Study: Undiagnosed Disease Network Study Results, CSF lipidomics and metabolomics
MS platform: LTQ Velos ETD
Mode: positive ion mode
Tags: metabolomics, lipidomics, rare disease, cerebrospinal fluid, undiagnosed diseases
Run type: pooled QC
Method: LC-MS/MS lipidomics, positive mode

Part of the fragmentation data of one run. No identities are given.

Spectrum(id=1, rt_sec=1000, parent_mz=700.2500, productMz=[683.5181, 640.4816, 682.4725, 634.9639, 654.6031, 651.5170, 641.8733, 681.6349, 656.4952, 638.0295, 642.7839, 664.1344, 614.9246, 599.6200, 674.0223, 590.1227, 618.4559, 538.6240], int=[1000, 944, 855, 420, 384, 359, 299, 272, 272, 249, 226, 223, 214, 191, 190, 187, 186, 167])

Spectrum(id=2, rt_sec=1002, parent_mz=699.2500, productMz=[640.4026, 614.9470, 293.0136, 614.0027, 253.2029, 682.5535, 598.0317, 681.5106, 663.0106, 639.0916, 491.5630, 597.2966, 564.3223, 312.1252, 666.1516, 398.2180, 660.1856, 664.1890], int=[1000, 694, 561, 539, 479, 456, 427, 404, 397, 382, 321, 315, 287, 230, 228, 207, 185, 184])

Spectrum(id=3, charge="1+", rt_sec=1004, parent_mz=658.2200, productMz=[237.0797, 239.0764, 238.0803, 163.0608, 311.0991, 313.0964], int=[1000, 410, 304, 62, 45, 41])

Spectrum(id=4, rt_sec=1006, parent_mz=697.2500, productMz=[639.0228, 679.2698, 680.5908, 612.1461, 599.4205, 667.4713, 637.2877, 653.1757, 668.3292, 629.1788, 426.0982, 372.1125, 610.0074, 509.3385, 577.6521, 551.6708, 640.3772, 357.2717], int=[1000, 792, 606, 570, 546, 519, 478, 461, 338, 265, 235, 225, 223, 222, 178, 169, 161, 138])

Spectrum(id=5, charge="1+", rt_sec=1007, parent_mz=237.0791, productMz=[104.1240, 218.9011, 177.0474, 137.0975, 172.0404, 134.9998, 219.8571, 107.0188, 163.1705, 95.0257], int=[1000, 556, 273, 213, 166, 157, 82, 72, 66, 53])

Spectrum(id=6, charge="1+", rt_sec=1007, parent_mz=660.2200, productMz=[239.0762, 237.0796, 238.0804, 240.0775, 241.0724, 163.0609, 313.0959, 165.0571], int=[1000, 872, 485, 208, 99, 85, 67, 42])

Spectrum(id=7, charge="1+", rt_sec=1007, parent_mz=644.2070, productMz=[237.0480, 311.0591, 371.0490, 385.0627], int=[1000, 178, 102, 64])

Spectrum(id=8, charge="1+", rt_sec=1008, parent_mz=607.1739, productMz=[163.0608, 237.0797, 281.0516, 311.0987, 299.0622, 225.0433, 149.0452, 181.0714, 207.0325, 221.0846, 341.0184, 147.0658], int=[1000, 586, 335, 231, 163, 146, 146, 143, 92, 87, 70, 44])

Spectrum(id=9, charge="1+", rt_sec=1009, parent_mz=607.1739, productMz=[237.0311, 163.0259, 311.0719, 385.0756, 551.2776, 133.0612, 148.9773, 281.0531, 181.0389], int=[1000, 870, 836, 772, 128, 78, 74, 45, 41])

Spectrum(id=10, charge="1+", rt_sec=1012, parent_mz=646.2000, productMz=[237.0798, 239.0765, 238.0802], int=[1000, 413, 282])

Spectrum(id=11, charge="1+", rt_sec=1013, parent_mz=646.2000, productMz=[237.0413, 239.0415, 238.0255, 629.4973, 373.0258, 311.0363, 313.0490, 628.6245, 312.1187, 387.1460, 371.0587], int=[1000, 557, 369, 188, 137, 133, 132, 63, 61, 53, 51])

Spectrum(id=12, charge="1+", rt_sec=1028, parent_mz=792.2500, productMz=[743.0120, 505.0718, 757.2444, 431.0734, 503.1221, 504.0989, 447.1156, 429.0718, 430.0499, 281.1087, 373.1354, 521.1996, 371.1370, 445.2060, 357.0553, 741.2894, 355.1453, 446.1125], int=[1000, 393, 226, 161, 160, 134, 94, 79, 76, 70, 68, 65, 62, 59, 57, 55, 55, 53])

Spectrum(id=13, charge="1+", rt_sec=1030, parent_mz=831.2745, productMz=[711.5557, 772.8674, 746.2517, 773.7761, 771.5709, 792.9166, 707.8625, 749.2511, 440.7661, 385.2259, 689.3422, 645.3301, 796.5986, 787.3568, 673.4815, 728.3945, 629.8593, 813.6126], int=[1000, 445, 325, 305, 293, 273, 255, 235, 200, 194, 179, 163, 162, 145, 138, 134, 105, 102])

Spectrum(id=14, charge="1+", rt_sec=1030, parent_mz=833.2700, productMz=[243.2763, 815.7115, 773.4705, 797.5775, 745.0229, 550.3505, 816.7697, 751.1907, 713.3680, 715.7623, 686.0137, 579.1143, 354.9865, 818.2177, 430.9470, 814.9706, 748.3513, 655.9402], int=[1000, 730, 700, 586, 535, 425, 421, 416, 409, 344, 325, 316, 312, 304, 273, 264, 262, 231])

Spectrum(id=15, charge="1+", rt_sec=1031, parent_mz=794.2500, productMz=[745.2195, 759.2502, 507.1442, 744.6033, 505.1270, 506.0949, 431.1491, 373.1317, 447.1438, 523.1622, 743.8406, 357.0491, 449.2068, 504.1046, 432.0578, 433.0792, 503.1227, 372.1337], int=[1000, 455, 326, 323, 304, 179, 164, 150, 133, 107, 102, 83, 81, 78, 74, 74, 69, 64])

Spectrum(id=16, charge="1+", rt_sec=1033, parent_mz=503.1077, productMz=[281.0515, 149.0451, 299.0623, 415.0370, 147.0659, 326.9666, 344.9772, 221.0847, 341.0185, 359.0285, 239.0951, 167.0558], int=[1000, 721, 484, 419, 335, 288, 264, 254, 218, 106, 47, 45])

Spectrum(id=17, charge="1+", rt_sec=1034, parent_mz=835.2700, productMz=[616.4849, 817.5699, 776.8348, 779.5280, 777.5602, 692.4048, 750.1823, 820.4788, 687.1865, 778.6271, 388.9538, 775.7371, 241.1774, 754.0505, 617.4891, 725.6389, 607.5395, 818.4771], int=[1000, 954, 824, 781, 616, 569, 533, 515, 376, 376, 350, 345, 335, 321, 315, 307, 288, 259])

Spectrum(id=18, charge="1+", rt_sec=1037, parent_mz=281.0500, productMz=[207.0963, 263.2497, 206.0800, 205.1562, 150.9991, 264.2181, 235.1960, 197.2182, 150.0978, 211.1859, 184.1385, 221.2177, 179.1382, 142.1446, 218.9491, 161.1030], int=[1000, 878, 356, 296, 231, 169, 137, 134, 123, 116, 101, 72, 72, 55, 53, 46])

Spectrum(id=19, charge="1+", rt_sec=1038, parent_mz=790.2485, productMz=[741.1058, 503.0345, 429.0520, 755.2557, 355.0452, 281.0213, 445.1125, 371.1719, 519.0556, 739.8687, 758.5983, 341.0382], int=[1000, 736, 386, 236, 176, 164, 160, 124, 122, 94, 46, 43])

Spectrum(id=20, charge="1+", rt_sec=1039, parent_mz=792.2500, productMz=[743.0660, 504.9952, 757.1929, 431.0866, 504.0474, 503.1192, 354.9982, 429.0693, 357.0418, 373.0470, 446.2959, 447.1288, 521.1299, 281.0256, 445.1661, 741.2202, 429.9734, 372.0427], int=[1000, 370, 327, 187, 160, 103, 93, 86, 79, 76, 66, 60, 59, 58, 49, 48, 48, 46])

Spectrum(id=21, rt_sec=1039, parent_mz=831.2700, productMz=[771.6533, 772.7053, 813.6277, 689.2846, 787.7830, 770.7964, 632.8520, 785.7373, 673.3895, 586.2721, 795.5398, 762.9424, 648.6010, 574.2790, 385.0262, 745.3032, 388.2941, 476.3799], int=[1000, 971, 749, 481, 370, 363, 341, 337, 297, 289, 249, 245, 234, 229, 228, 227, 223, 207])

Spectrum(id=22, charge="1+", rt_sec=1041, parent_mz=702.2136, productMz=[595.0139, 685.4459, 667.2659, 684.4988, 503.3296, 683.5065, 616.8197, 184.0365, 642.8182, 617.7634, 644.3910, 645.2827, 651.1595, 563.0997, 227.1936, 676.1106, 666.2206, 593.5464], int=[1000, 686, 372, 266, 218, 198, 184, 174, 126, 122, 109, 103, 99, 86, 84, 70, 69, 60])

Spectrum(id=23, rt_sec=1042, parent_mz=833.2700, productMz=[748.2094, 773.0988, 774.9537, 184.0759, 815.1502, 746.4023, 797.4999, 354.9786, 451.1745, 795.1223, 813.0146, 818.0360, 775.8406, 727.1792, 745.5779, 444.1063, 779.9589, 669.0730], int=[1000, 745, 634, 539, 516, 500, 388, 345, 344, 333, 329, 318, 270, 235, 233, 225, 219, 216])

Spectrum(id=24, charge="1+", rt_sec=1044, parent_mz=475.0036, productMz=[99.1269, 289.0084, 458.9091, 141.0867, 303.2589, 155.1167, 317.1585, 460.0327, 169.2133, 307.1382, 335.2592, 457.4608, 321.2390, 83.0823, 149.0525, 316.2756, 414.6715, 389.9235], int=[1000, 987, 980, 824, 717, 682, 591, 553, 513, 509, 481, 392, 291, 228, 220, 203, 187, 185])

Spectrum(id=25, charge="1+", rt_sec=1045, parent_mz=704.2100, productMz=[597.1832, 669.1176, 184.0416, 596.3826, 686.3950, 645.4713, 687.1777, 653.2803, 595.2327, 602.2495, 673.9607, 592.1989, 648.3963, 668.2038, 581.1683, 671.0416, 485.5528, 619.7536], int=[1000, 737, 656, 598, 454, 420, 249, 213, 212, 186, 185, 178, 164, 152, 147, 126, 106, 103])

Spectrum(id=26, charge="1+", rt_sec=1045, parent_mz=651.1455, productMz=[221.0849, 149.0452, 400.9856, 341.0186, 147.0660, 475.0040, 355.0710, 239.0953, 225.0435, 359.0293, 281.0518, 418.9964, 285.0103, 207.0328, 266.9998, 299.0618, 167.0562], int=[1000, 656, 618, 344, 338, 303, 272, 207, 193, 189, 186, 133, 130, 116, 110, 103, 49])

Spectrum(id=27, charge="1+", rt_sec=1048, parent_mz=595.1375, productMz=[563.0410, 491.0716, 475.1002, 490.0557, 403.0488, 578.6071, 579.3044, 492.1767, 489.1078, 577.4813, 402.1203, 576.5700, 537.4722, 401.0250, 585.9985, 535.5483, 564.2171, 534.7505], int=[1000, 599, 427, 378, 290, 276, 260, 251, 204, 202, 171, 144, 132, 128, 106, 97, 75, 59])

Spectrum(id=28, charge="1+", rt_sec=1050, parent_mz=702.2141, productMz=[595.1266, 667.2404, 684.8198, 685.6258, 184.1912, 650.9805, 503.4915, 579.2094, 429.1245, 641.7028, 667.8944, 664.5913, 627.3184, 237.1098, 643.6556, 617.1879, 594.0373, 477.3530], int=[1000, 614, 352, 271, 187, 167, 131, 104, 103, 90, 82, 81, 79, 77, 73, 70, 68, 59])

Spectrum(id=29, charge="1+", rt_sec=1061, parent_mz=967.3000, productMz=[882.5196, 881.7123, 949.7937, 908.4541, 909.5298, 949.0841, 947.8351, 740.6443, 309.3501, 883.3804, 893.3609, 930.9994, 934.5381, 879.0306, 851.4657, 907.3941, 617.4899, 906.4016], int=[1000, 859, 575, 522, 457, 295, 264, 262, 202, 200, 198, 184, 177, 177, 173, 166, 155, 148])

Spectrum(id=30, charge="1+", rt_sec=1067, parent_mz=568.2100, productMz=[237.0797, 239.0765, 238.0803], int=[1000, 536, 326])

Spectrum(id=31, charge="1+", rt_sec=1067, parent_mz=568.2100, productMz=[237.0875, 239.0618, 238.0665, 313.1204, 311.0987, 447.1197, 373.0640, 312.0983, 387.0838, 551.2451, 461.1057], int=[1000, 692, 391, 134, 86, 86, 57, 57, 56, 43, 43])

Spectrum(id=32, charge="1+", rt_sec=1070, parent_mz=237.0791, productMz=[104.0687, 219.1839, 171.1445, 163.1217, 218.1333, 195.2124, 177.2180, 193.2085, 172.1775, 135.1266, 97.0378, 149.1599, 205.1898, 202.1469], int=[1000, 679, 123, 117, 114, 111, 88, 72, 54, 51, 49, 47, 44, 42])

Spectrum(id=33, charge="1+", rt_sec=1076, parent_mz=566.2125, productMz=[237.0584, 311.2169, 445.2073, 549.2919, 385.0951, 371.1215, 548.5183], int=[1000, 116, 76, 65, 57, 49, 42])

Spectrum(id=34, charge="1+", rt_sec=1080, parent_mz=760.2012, productMz=[355.0709, 281.0517, 223.0642, 299.0625, 285.0102, 341.0186, 266.9998, 225.0436, 429.0895, 207.0328, 359.0294, 371.1021], int=[1000, 536, 427, 249, 206, 174, 167, 123, 110, 83, 83, 56])

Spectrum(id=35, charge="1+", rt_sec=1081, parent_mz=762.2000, productMz=[355.0708, 357.0685, 223.0640, 281.0515, 356.0710, 283.0492, 299.0621, 282.0518, 225.0464, 285.0104, 266.9996, 341.0186, 301.0597, 224.0643, 343.0160, 287.0070, 431.0882, 300.0629], int=[1000, 826, 629, 613, 465, 299, 291, 260, 225, 220, 218, 170, 159, 156, 137, 116, 115, 109])

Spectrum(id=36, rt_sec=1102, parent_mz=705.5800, productMz=[184.0736, 185.0772, 186.0779], int=[1000, 277, 108])

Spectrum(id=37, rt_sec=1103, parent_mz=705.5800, productMz=[184.0356, 185.0223, 687.5359, 186.0361], int=[1000, 325, 212, 153])

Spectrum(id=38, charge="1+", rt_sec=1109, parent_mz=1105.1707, productMz=[1071.1257, 1055.0128, 1021.4867, 755.7413, 1046.5505, 999.0430, 770.8425, 966.9919, 1089.0706, 1040.9839, 756.6852, 757.7024, 990.5364, 1048.1857, 751.6160, 557.2681, 982.9736, 888.4194], int=[1000, 541, 256, 228, 215, 209, 168, 163, 163, 144, 142, 117, 103, 103, 98, 93, 91, 86])

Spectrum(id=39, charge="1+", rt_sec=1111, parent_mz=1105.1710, productMz=[1069.9626, 1054.0223, 966.0672, 1040.0026, 1020.3940, 982.1398, 1045.5068, 1054.7461, 892.2184, 1088.1597], int=[1000, 411, 153, 76, 70, 54, 53, 51, 49, 46])

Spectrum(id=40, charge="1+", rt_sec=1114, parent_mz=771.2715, productMz=[711.4197, 712.4304, 184.0806, 673.5162, 752.9163, 682.9907, 403.4544, 587.5943, 753.6531, 754.4217], int=[1000, 675, 116, 86, 69, 67, 59, 53, 45, 43])

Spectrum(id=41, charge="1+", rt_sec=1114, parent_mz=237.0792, productMz=[219.2161, 207.1768, 191.2151, 209.1368, 73.0524, 223.2149, 218.1685, 163.1754, 135.1515, 177.1861, 141.0668, 167.1827, 110.1353, 145.1581], int=[1000, 287, 262, 163, 130, 102, 89, 87, 81, 80, 65, 58, 51, 45])

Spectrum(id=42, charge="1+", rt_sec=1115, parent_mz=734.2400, productMz=[237.0796, 239.0764, 184.0736, 238.0803, 240.0772, 185.0772, 241.0722, 313.0961, 163.0608], int=[1000, 855, 812, 512, 175, 129, 73, 58, 47])

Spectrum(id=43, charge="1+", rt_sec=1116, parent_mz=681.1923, productMz=[237.0051, 163.0252, 311.0469, 459.1270, 385.0932, 207.0199], int=[1000, 125, 117, 104, 102, 67])

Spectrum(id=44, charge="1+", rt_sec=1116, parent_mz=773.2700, productMz=[713.4563, 707.7115, 455.5542, 476.3308, 715.1302, 673.6214, 754.6456, 684.9615, 629.4507, 524.2541], int=[1000, 340, 287, 269, 252, 224, 134, 71, 67, 40])

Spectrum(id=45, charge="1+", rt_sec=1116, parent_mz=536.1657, productMz=[281.0518, 299.0626, 415.0380, 149.0453, 147.0662, 341.0190, 221.0852, 326.9669, 344.9775, 223.0643, 359.0296, 282.0522, 416.0386], int=[1000, 469, 453, 377, 189, 159, 136, 135, 122, 93, 75, 75, 52])

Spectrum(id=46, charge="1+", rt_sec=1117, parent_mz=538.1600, productMz=[283.0488, 281.0515, 417.0358, 149.0451, 301.0594, 282.0520, 299.0621, 147.0659, 343.0161, 300.0626, 328.9638, 151.0418, 346.9745, 416.0376, 221.0846, 361.0269, 223.0667, 415.0366], int=[1000, 842, 793, 583, 445, 407, 400, 295, 207, 191, 169, 159, 148, 144, 139, 116, 107, 100])

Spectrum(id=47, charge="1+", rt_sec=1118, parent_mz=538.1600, productMz=[521.1073, 505.0704, 283.0490, 281.0538, 520.2310, 282.0943], int=[1000, 389, 110, 85, 84, 46])

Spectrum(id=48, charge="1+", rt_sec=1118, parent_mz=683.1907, productMz=[237.0796, 239.0763, 163.0607, 238.0801, 281.0516, 149.0452, 221.0846, 283.0482, 282.0515, 181.0712, 357.0693, 311.0983, 165.0570, 299.0618], int=[1000, 358, 346, 287, 102, 93, 93, 63, 51, 47, 44, 43, 42, 41])

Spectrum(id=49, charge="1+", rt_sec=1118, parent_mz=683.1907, productMz=[237.0818, 239.0047, 238.0576, 163.0724, 461.1634, 311.1538, 387.1490, 313.1003, 207.0732, 385.0756, 460.0519, 223.0966, 386.1022, 312.1642, 209.0602, 165.0899], int=[1000, 422, 376, 159, 119, 108, 85, 82, 72, 65, 52, 48, 47, 44, 41, 40])

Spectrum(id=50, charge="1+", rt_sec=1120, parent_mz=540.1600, productMz=[283.0489, 419.0332, 301.0595, 149.0452, 285.0461, 284.0496, 281.0515, 151.0418, 282.0522, 417.0359, 147.0660, 303.0566, 418.0352, 149.0626, 302.0600, 299.0621, 345.0136, 300.0622], int=[1000, 660, 494, 411, 399, 341, 294, 288, 246, 228, 223, 202, 180, 172, 164, 154, 150, 137])

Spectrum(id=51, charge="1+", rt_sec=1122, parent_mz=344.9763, productMz=[327.2725, 260.1989, 285.1950, 211.1355], int=[1000, 313, 134, 67])

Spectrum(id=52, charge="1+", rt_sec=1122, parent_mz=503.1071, productMz=[281.0515, 149.0451, 415.0375, 299.0622, 147.0659, 326.9664, 344.9771, 221.0847, 341.0182, 359.0289, 167.0556, 239.0954], int=[1000, 831, 492, 459, 413, 350, 294, 268, 239, 114, 68, 53])

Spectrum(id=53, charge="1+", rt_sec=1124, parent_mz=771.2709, productMz=[711.3661, 647.5651, 712.4682, 673.3170, 599.4334, 741.7669, 625.6692, 650.4411, 572.2691, 754.4390, 553.0909, 714.6005, 591.5943, 220.2404, 686.8483, 478.1802, 552.4019, 502.4319], int=[1000, 916, 519, 134, 88, 74, 69, 68, 65, 65, 63, 54, 48, 48, 48, 47, 44, 41])

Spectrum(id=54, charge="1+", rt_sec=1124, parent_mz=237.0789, productMz=[104.0102, 179.1609, 207.1633, 163.1627, 209.2224], int=[1000, 948, 260, 174, 129])

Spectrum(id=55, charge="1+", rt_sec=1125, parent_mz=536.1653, productMz=[281.0514, 299.0621, 415.0373, 149.0451, 147.0659, 341.0182, 326.9663, 221.0847, 344.9770, 223.0639, 359.0291], int=[1000, 474, 442, 377, 184, 158, 135, 126, 109, 92, 78])

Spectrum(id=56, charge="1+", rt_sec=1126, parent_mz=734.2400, productMz=[184.0736, 237.0797, 239.0764, 238.0803, 185.0771, 240.0771], int=[1000, 357, 318, 172, 161, 64])

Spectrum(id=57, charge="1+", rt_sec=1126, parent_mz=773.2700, productMz=[649.6562, 610.2231, 743.0323, 756.7822, 601.6530, 385.7068, 491.4345, 648.6089, 697.3646, 647.4954, 486.3809, 164.9391, 713.6854, 737.7410, 506.3094, 741.7245, 449.6927, 735.5904], int=[1000, 527, 370, 263, 251, 247, 178, 129, 102, 97, 81, 81, 78, 76, 63, 62, 60, 47])

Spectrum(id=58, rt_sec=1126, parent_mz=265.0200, productMz=[223.1047, 206.1494, 191.0786, 247.2582, 205.0025, 153.0383, 251.0376, 183.1525, 221.2474, 117.0892, 249.7187, 235.0671, 230.0822, 149.1920, 127.0961, 154.1204, 207.1041, 101.0592], int=[1000, 645, 560, 537, 364, 332, 331, 210, 199, 191, 148, 146, 132, 129, 127, 101, 60, 44])

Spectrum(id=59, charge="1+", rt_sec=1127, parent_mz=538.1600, productMz=[283.0487, 281.0515, 417.0355, 149.0451, 301.0594, 282.0518, 299.0621, 147.0659, 343.0153, 300.0625, 151.0417, 328.9638, 221.0842, 346.9742, 416.0369, 223.0671, 415.0365, 361.0264], int=[1000, 824, 785, 576, 527, 387, 369, 292, 188, 178, 168, 160, 146, 137, 125, 102, 97, 94])

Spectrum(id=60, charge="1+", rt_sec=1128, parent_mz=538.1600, productMz=[521.0369, 505.0811, 282.9846, 281.0219, 282.0154], int=[1000, 374, 103, 75, 46])
